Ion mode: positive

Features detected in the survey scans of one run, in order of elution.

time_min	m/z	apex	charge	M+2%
6.92	330.819	5.1e0	-	-
6.94	102.507	2.0e1	-	-
6.94	155.966	1.3e1	-	-
6.94	113.016	1.1e1	-	-
6.94	179.990	8.1e0	-	-
6.94	102.014	8.0e0	-	-
6.94	133.932	6.4e0	-	-
6.95	243.882	2.3e1	-	-
6.95	149.936	1.7e1	-	-
6.95	110.954	1.1e1	-	-
6.95	208.940	7.8e0	-	-
6.95	439.779	7.7e0	-	-
6.95	152.979	4.1e0	-	-
6.97	108.514	1.5e1	-	-
6.97	171.148	1.1e1	-	-
6.97	293.882	9.1e0	-	-
6.97	103.957	8.1e0	-	-
6.97	121.956	6.1e0	-	-
6.97	204.964	3.2e0	-	-
6.99	183.924	1.7e1	-	-
6.99	260.889	1.4e1	-	-
6.99	300.859	1.2e1	-	-
6.99	100.335	1.1e1	-	-
6.99	294.866	8.1e0	-	-
7.01	156.987	1.5e1	-	-
7.01	161.967	9.1e0	-	-
7.02	267.894	2.1e1	-	-
7.02	109.966	1.7e1	-	-
7.02	391.284	1.4e1	-	-
7.02	101.179	5.1e0	-	-
7.04	185.927	2.3e1	-	-
7.06	102.009	6.1e0	-	-
7.07	155.970	1.0e1	-	-
7.07	266.885	9.1e0	-	-
7.07	131.971	7.1e0	-	-
7.11	159.966	2.2e1	-	-
7.11	117.932	1.3e1	-	-
7.11	223.988	1.1e1	-	-
7.11	292.866	6.9e0	-	-
7.11	298.086	6.1e0	-	-
7.12	208.943	8.1e0	-	-
7.12	165.986	8.1e0	-	-
7.12	391.797	7.1e0	-	-
7.12	202.423	7.1e0	-	-
7.14	154.999	2.5e1	-	-
7.14	142.965	2.0e1	-	-
7.14	275.885	1.0e1	-	-
7.16	158.002	1.7e1	-	-
7.16	259.856	1.2e1	-	-
7.18	135.970	2.4e1	-	-
7.18	111.967	1.2e1	-	-
7.18	110.952	9.8e0	-	-
7.19	119.956	2.3e1	-	-
7.19	126.967	1.8e1	-	-
7.19	108.515	1.6e1	-	-
7.19	195.994	6.1e0	-	-
7.21	142.962	2.0e1	-	-
7.21	100.076	1.2e1	-	-
7.21	252.860	9.1e0	-	-
7.21	279.163	4.1e0	-	-
7.23	153.128	1.5e1	-	-
7.23	188.426	6.1e0	-	-
7.24	124.961	1.7e1	-	-
7.24	256.858	8.1e0	-	-
7.26	111.519	1.8e1	-	-
7.26	294.861	8.1e0	-	-
7.26	263.896	7.1e0	-	-
7.28	187.983	1.0e1	-	-
7.29	195.909	8.9e0	-	-
7.29	114.072	4.1e0	-	-
7.31	185.985	2.4e1	-	-
7.31	156.967	1.5e1	-	-
7.31	257.844	1.2e1	-	-
7.31	296.884	8.1e0	-	-
7.33	244.887	1.4e1	-	-
7.33	281.054	1.3e1	-	-
7.33	285.911	1.1e1	-	-
7.33	155.969	1.1e1	-	-
7.35	183.923	1.6e1	-	-
7.35	147.933	1.4e1	-	-
7.35	598.629	5.1e0	-	-
7.36	102.505	1.7e1	-	-
7.36	188.978	1.4e1	-	-
7.36	113.015	1.1e1	-	-
7.38	127.966	6.1e0	-	-
7.40	153.124	1.5e1	-	-
7.40	171.149	1.0e1	-	-
7.40	118.965	9.1e0	-	-
7.40	179.070	5.1e0	-	-
7.41	158.004	2.0e1	-	-
7.41	124.957	1.7e1	-	-
7.43	223.063	6.1e0	-	-
7.45	156.990	1.6e1	-	-
7.47	184.925	1.7e1	-	-
7.47	195.920	1.2e1	-	-
7.48	153.959	2.0e1	-	-
7.48	241.885	1.9e1	-	-
7.48	102.011	9.6e0	-	-
7.48	106.908	8.1e0	-	-
7.48	133.930	8.1e0	-	-
7.52	126.964	1.3e1	-	-
7.52	304.846	1.2e1	-	-
7.53	153.956	1.7e1	-	-
7.53	257.849	8.1e0	-	-
7.55	178.992	2.1e1	-	-
7.55	303.879	1.4e1	-	-
7.55	100.279	6.4e0	-	-
7.55	333.817	6.1e0	-	-
7.57	291.886	1.7e1	-	-
7.58	116.966	2.5e1	-	-
7.58	250.867	1.4e1	-	-
7.60	153.126	1.3e1	-	-
7.60	313.906	1.1e1	-	-
7.60	102.958	1.1e1	-	-
7.62	185.983	2.2e1	-	-
7.62	142.961	2.1e1	-	-
7.62	110.972	1.8e1	-	-
7.62	211.427	9.1e0	-	-
7.62	202.424	7.1e0	-	-
7.64	145.928	2.1e1	-	-
7.64	103.960	1.2e1	-	-
7.65	297.082	2.3e1	-	-
7.65	155.002	2.3e1	-	-
7.65	298.864	1.4e1	-	-
7.67	161.969	9.1e0	-	-
7.69	156.986	2.2e1	-	-
7.69	118.961	1.2e1	-	-
7.69	100.083	1.0e1	-	-
7.69	188.981	9.0e0	-	-
7.70	102.507	1.8e1	-	-
7.70	124.957	1.3e1	-	-
7.70	133.927	7.1e0	-	-
7.72	259.854	1.0e1	-	-
7.72	223.061	8.1e0	-	-
7.72	148.963	7.1e0	-	-
7.74	304.854	1.7e1	-	-
7.74	109.513	1.0e1	-	-
7.74	110.017	4.2e0	-	-
7.75	159.962	1.7e1	-	-
7.75	101.070	9.1e0	-	-
7.75	100.299	6.8e0	-	-
7.79	313.903	1.4e1	-	-
7.81	158.002	1.9e1	-	-
7.81	181.927	1.7e1	-	-
7.81	106.908	6.1e0	-	-
7.81	188.969	4.1e0	-	-
7.82	301.856	1.7e1	-	-
7.82	117.931	1.7e1	-	-
7.82	126.965	1.3e1	-	-
7.84	111.970	1.0e1	-	-
7.84	102.007	7.7e0	-	-
7.84	106.904	6.1e0	-	-
7.86	293.877	1.4e1	-	-
7.86	108.905	1.1e1	-	-
7.87	302.852	1.5e1	-	-
7.87	189.926	1.4e1	-	-
7.87	410.784	1.0e1	-	-
7.87	359.774	6.1e0	-	-
7.89	184.924	2.5e1	-	-
7.94	244.887	1.3e1	-	-
7.94	100.089	9.8e0	-	-
7.94	102.127	4.1e0	-	-
7.96	144.964	1.8e1	-	-
7.98	116.968	2.2e1	-	-
7.98	100.211	8.0e0	-	-
7.99	300.855	1.4e1	-	-
7.99	126.969	1.2e1	-	-
7.99	262.893	8.1e0	-	-
8.03	159.962	1.8e1	-	-
8.03	126.966	1.7e1	-	-
8.04	118.962	1.2e1	-	-
8.06	202.418	4.1e0	-	-
8.08	482.219	1.2e1	-	-
8.08	149.021	9.1e0	-	-
8.09	124.958	1.8e1	-	-
8.09	313.898	1.5e1	-	-
8.09	281.053	1.4e1	-	-
8.09	391.286	1.3e1	-	-
8.09	265.868	1.2e1	-	-
8.13	159.968	2.0e1	-	-
8.13	161.964	1.1e1	-	-
8.13	204.963	9.1e0	-	-
8.13	101.098	7.1e0	-	-
8.15	300.864	1.5e1	-	-
8.20	223.062	1.1e1	-	-
8.20	268.893	1.0e1	-	-
8.21	391.281	1.8e1	-	-
8.21	183.923	1.7e1	-	-
8.21	159.964	1.5e1	-	-
8.21	223.068	1.4e1	-	-
8.21	109.514	1.0e1	-	-
8.21	100.048	8.1e0	-	-
8.23	147.936	2.4e1	-	-
8.23	102.506	2.0e1	-	-
8.23	113.013	1.3e1	-	-
8.23	223.988	1.1e1	-	-
8.23	102.090	1.1e1	-	-
8.25	102.960	1.0e1	-	-
8.25	133.928	8.5e0	-	-
8.26	161.971	8.3e0	-	-
8.26	131.967	6.1e0	-	-
8.28	245.877	2.1e1	-	-
8.28	297.084	1.7e1	-	-
8.30	124.962	1.7e1	-	-
8.32	228.196	2.1e1	-	-
8.33	155.003	2.3e1	-	-
8.33	281.053	1.4e1	-	-
8.33	101.072	1.3e1	-	-
8.33	100.348	8.1e0	-	-
8.33	128.036	8.0e0	-	-
8.35	185.990	2.3e1	-	-
8.37	304.853	2.0e1	-	-
8.37	146.960	1.1e1	-	-
8.37	201.013	9.1e0	-	-
8.38	189.924	1.9e1	-	-
8.38	155.969	1.3e1	-	-
8.40	270.867	7.1e0	-	-
8.42	124.961	1.7e1	-	-
8.42	100.083	7.1e0	-	-
8.43	117.933	2.0e1	-	-
8.43	281.046	9.4e0	-	-
8.45	119.960	2.1e1	-	-
8.45	100.233	1.8e1	-	-
8.45	102.963	1.3e1	-	-
8.45	100.463	8.1e0	-	-
8.45	252.856	8.1e0	-	-
8.45	181.121	5.1e0	-	-
8.47	102.510	1.4e1	-	-
8.50	181.926	1.9e1	-	-
8.50	101.172	5.1e0	-	-
8.52	111.520	2.1e1	-	-
8.52	201.010	1.1e1	-	-
8.52	128.028	7.1e0	-	-
8.54	185.986	2.0e1	-	-
8.54	100.310	6.9e0	-	-
8.55	116.972	1.7e1	-	-
8.57	185.983	2.4e1	-	-
8.57	159.963	1.5e1	-	-
8.57	260.891	1.4e1	-	-
8.57	302.859	1.2e1	-	-
8.57	188.982	6.1e0	-	-
8.59	158.004	1.9e1	-	-
8.59	266.891	1.1e1	-	-
8.59	165.980	7.1e0	-	-
8.59	211.427	7.1e0	-	-
8.60	100.717	7.9e0	-	-
8.62	179.068	1.1e1	-	-
8.64	101.073	1.4e1	-	-
8.66	147.937	2.1e1	-	-
8.66	106.907	6.8e0	-	-
8.66	329.826	6.1e0	-	-
8.67	149.938	2.1e1	-	-
8.67	149.990	6.1e0	-	-
8.69	391.291	1.5e1	-	-
8.69	101.101	1.1e1	-	-
8.69	256.850	7.3e0	-	-
8.69	202.425	6.1e0	-	-
8.71	108.960	2.0e1	-	-
8.71	153.962	2.0e1	-	-
8.71	102.094	1.0e1	-	-
8.72	110.980	9.6e0	-	-
8.76	108.513	1.7e1	-	-
8.77	245.881	2.1e1	-	-
8.77	267.892	2.0e1	-	-
8.77	265.897	6.1e0	-	-
8.79	155.003	2.0e1	-	-
8.79	131.970	6.9e0	-	-
8.81	111.967	1.1e1	-	-
8.84	157.999	1.4e1	-	-
8.84	155.978	1.1e1	-	-
8.84	261.861	9.1e0	-	-
8.84	133.931	5.1e0	-	-
8.86	119.960	2.1e1	-	-
8.86	101.198	7.1e0	-	-
8.88	284.906	1.3e1	-	-
8.88	286.893	1.1e1	-	-
8.88	188.977	6.1e0	-	-
8.88	108.904	5.1e0	-	-
8.89	242.881	1.1e1	-	-
8.89	272.880	9.5e0	-	-
8.89	100.562	7.1e0	-	-
8.91	153.959	2.0e1	-	-
8.91	147.932	1.5e1	-	-
8.91	260.884	1.4e1	-	-
8.91	391.277	1.2e1	-	-
8.91	298.855	1.1e1	-	-
8.91	106.909	7.1e0	-	-
8.91	100.085	6.1e0	-	-
8.93	185.986	2.0e1	-	-
8.93	391.283	1.2e1	-	-
8.93	213.890	6.1e0	-	-
8.93	179.071	6.1e0	-	-
8.94	211.428	7.7e0	-	-
8.96	297.079	1.6e1	-	-
8.96	142.957	1.5e1	-	-
8.98	239.894	7.5e0	-	-
8.98	151.982	4.7e0	-	-
9.00	257.853	9.1e0	-	-
9.01	159.967	2.2e1	-	-
9.01	100.114	1.4e1	-	-
9.01	272.874	8.1e0	-	-
9.03	181.924	2.3e1	-	-
9.03	244.891	1.5e1	-	-
9.03	171.151	1.0e1	-	-
9.05	471.242	1.9e1	-	-
9.05	385.161	1.3e1	-	-
9.05	195.997	5.8e0	-	-
9.06	101.072	1.8e1	-	-
9.06	158.003	1.7e1	-	-
9.06	177.054	1.5e1	-	-
9.06	102.092	1.4e1	-	-
9.06	174.963	1.0e1	-	-
9.06	103.963	9.9e0	-	-
9.06	308.880	5.1e0	-	-
9.08	222.053	2.4e1	-	-
9.08	149.932	2.0e1	-	-
9.08	306.892	1.4e1	-	-
9.08	147.065	7.1e0	-	-
9.10	116.965	2.3e1	-	-
9.10	102.007	1.3e1	-	-
9.10	425.138	1.3e1	-	-
9.10	112.517	1.3e1	-	-
9.11	183.923	1.3e1	-	-
9.11	244.885	1.3e1	-	-
9.11	260.882	1.3e1	-	-
9.11	199.175	4.1e0	-	-
9.13	258.888	1.5e1	-	-
9.13	100.197	7.8e0	-	-
9.15	126.964	2.1e1	-	-
9.15	202.428	7.1e0	-	-
9.17	103.960	1.2e1	-	-
9.17	108.907	9.1e0	-	-
9.17	295.892	8.1e0	-	-
9.20	425.131	2.0e1	-	-
9.20	142.962	1.9e1	-	-
9.20	369.167	1.7e1	-	-
9.20	492.086	1.7e1	-	-
9.20	512.061	8.1e0	-	-
9.22	471.252	2.4e1	-	-
9.22	222.049	2.4e1	-	-
9.22	119.959	2.1e1	-	-
9.22	589.006	1.6e1	-	-
9.22	223.988	1.1e1	-	-
9.22	110.981	9.6e0	-	-
9.23	265.863	1.3e1	-	-
9.25	101.207	7.1e0	-	-
9.25	128.036	6.1e0	-	-
9.25	202.423	6.1e0	-	-
9.25	102.124	4.1e0	-	-
9.27	147.938	2.1e1	-	-
9.27	185.927	2.0e1	-	-
9.27	156.990	1.5e1	-	-
9.27	404.791	8.1e0	-	-
9.28	101.070	1.8e1	-	-
9.28	149.022	9.1e0	-	-
9.28	110.014	5.1e0	-	-
9.30	245.881	2.2e1	-	-
9.32	108.515	2.0e1	-	-
9.32	267.892	2.0e1	-	-
9.32	155.005	2.0e1	-	-
9.32	161.972	9.1e0	-	-
9.34	108.961	2.4e1	-	-
9.34	153.126	1.6e1	-	-
9.35	189.928	1.5e1	-	-
9.35	174.953	1.1e1	-	-
9.35	208.938	9.1e0	-	-
9.37	153.958	1.9e1	-	-
9.37	306.886	1.7e1	-	-
9.37	146.955	1.2e1	-	-
9.37	293.890	1.0e1	-	-
9.39	158.001	2.3e1	-	-
9.39	101.371	7.1e0	-	-
9.40	189.923	1.6e1	-	-
9.40	183.925	1.6e1	-	-
9.40	110.977	1.3e1	-	-
9.40	414.765	7.1e0	-	-
9.40	278.897	7.1e0	-	-
9.40	100.846	6.6e0	-	-
9.42	391.282	1.4e1	-	-
9.42	106.906	1.1e1	-	-
9.42	211.432	1.0e1	-	-
9.45	304.857	1.5e1	-	-
9.45	156.966	1.1e1	-	-
9.47	250.864	1.5e1	-	-
9.47	223.985	1.2e1	-	-
9.51	298.082	6.1e0	-	-
9.52	144.964	1.4e1	-	-
9.54	236.942	9.9e0	-	-
9.56	155.001	1.6e1	-	-
9.56	149.933	1.6e1	-	-
9.56	285.897	8.7e0	-	-
9.56	108.908	8.1e0	-	-
9.57	101.245	8.9e0	-	-
9.57	106.518	6.1e0	-	-
9.57	100.927	5.5e0	-	-
9.59	184.922	2.2e1	-	-
9.59	155.967	9.1e0	-	-
9.59	171.148	9.1e0	-	-
9.59	146.958	8.1e0	-	-
9.59	101.922	6.6e0	-	-
